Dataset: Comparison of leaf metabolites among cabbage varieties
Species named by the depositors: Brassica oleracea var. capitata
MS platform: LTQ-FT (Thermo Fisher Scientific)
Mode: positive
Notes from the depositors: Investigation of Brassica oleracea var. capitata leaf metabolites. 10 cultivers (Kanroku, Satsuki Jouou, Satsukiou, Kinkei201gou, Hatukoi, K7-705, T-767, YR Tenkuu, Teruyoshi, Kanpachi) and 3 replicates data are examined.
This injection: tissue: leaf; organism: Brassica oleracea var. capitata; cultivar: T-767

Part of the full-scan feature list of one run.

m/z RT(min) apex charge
775.520 45.17 1.3e4 -
391.284 45.17 7.0e3 -
266.232 45.20 2.9e4 -
1495.705 45.20 1.6e4 -
269.814 45.20 1.2e4 -
539.624 45.20 1.1e4 -
959.570 45.23 2.5e4 -
345.282 45.23 1.8e4 -
249.206 45.23 1.6e4 -
376.021 45.23 1.5e4 -
609.238 45.23 1.2e4 -
378.018 45.26 1.5e4 -
810.453 45.26 1.0e4 -
1120.651 45.26 5.6e3 -
716.450 45.26 5.4e3 -
309.997 45.29 2.2e4 -
493.117 45.29 1.6e4 -
1118.763 45.29 8.7e3 -
480.157 45.32 1.7e4 -
338.341 45.32 9.7e3 -
818.914 45.35 1.8e4 -
235.186 45.35 6.9e3 -
539.617 45.41 1.4e4 -
266.232 45.44 3.2e4 -
463.129 45.47 1.8e4 -
811.904 45.47 1.5e4 -
235.165 45.47 1.4e4 -
1125.724 45.47 1.2e4 -
378.044 45.50 3.3e4 1
309.997 45.53 2.5e4 -
718.573 45.53 1.3e4 -
716.553 45.53 1.2e4 -
359.751 45.53 1.1e4 -
381.026 45.53 8.4e3 -
1106.670 45.56 9.3e3 -
545.942 45.56 7.7e3 -
1121.731 45.59 1.3e4 -
1119.764 45.59 7.5e3 -
629.193 45.63 1.8e4 -
716.534 45.63 1.6e4 -
541.617 45.63 1.4e4 -
828.510 45.66 3.1e4 -
493.116 45.66 1.5e4 -
613.495 45.66 7.3e3 -
266.232 45.69 3.1e4 -
327.271 45.69 2.7e4 -
378.018 45.69 1.3e4 -
1123.535 45.69 1.1e4 -
617.513 45.69 1.0e4 -
382.029 45.75 3.0e4 -
727.379 45.75 1.1e4 -
717.537 45.75 8.2e3 -
469.353 45.77 3.1e4 -
1218.774 45.77 1.4e4 -
726.443 45.77 9.3e3 -
540.938 45.80 1.7e4 -
235.165 45.80 1.2e4 -
463.130 45.83 2.2e4 -
266.232 45.87 3.0e4 -
376.022 45.87 1.5e4 -
249.206 45.87 1.3e4 -
378.018 45.87 1.0e4 -
810.453 45.87 8.4e3 -
539.621 45.89 1.8e4 -
381.035 45.92 3.7e4 -
327.271 45.95 3.0e4 -
958.647 45.95 1.1e4 -
1101.620 45.98 1.7e4 -
540.927 45.98 1.2e4 -
1124.722 46.02 2.1e4 -
382.029 46.04 2.7e4 -
540.604 46.04 1.6e4 -
718.546 46.04 1.5e4 -
811.874 46.04 7.7e3 -
309.997 46.10 2.8e4 -
327.264 46.10 8.8e3 -
198.185 46.13 7.8e3 -
1118.763 46.13 7.6e3 -
235.165 46.16 1.7e4 -
308.000 46.19 3.5e4 -
541.281 46.19 3.1e4 -
740.522 46.19 2.1e4 -
469.353 46.28 2.8e4 -
327.271 46.28 2.6e4 -
1104.704 46.28 1.1e4 -
381.026 46.28 7.1e3 -
1132.739 46.31 2.4e4 -
359.753 46.31 1.3e4 -
397.382 46.31 1.1e4 -
311.995 46.34 1.3e4 -
1219.777 46.34 1.2e4 -
617.514 46.34 1.0e4 -
812.419 46.34 9.3e3 -
540.622 46.34 7.4e3 -
378.017 46.34 7.2e3 -
493.117 46.37 1.6e4 -
235.165 46.37 1.3e4 -
345.282 46.40 1.7e4 -
1121.730 46.43 1.4e4 -
1119.652 46.43 1.4e4 -
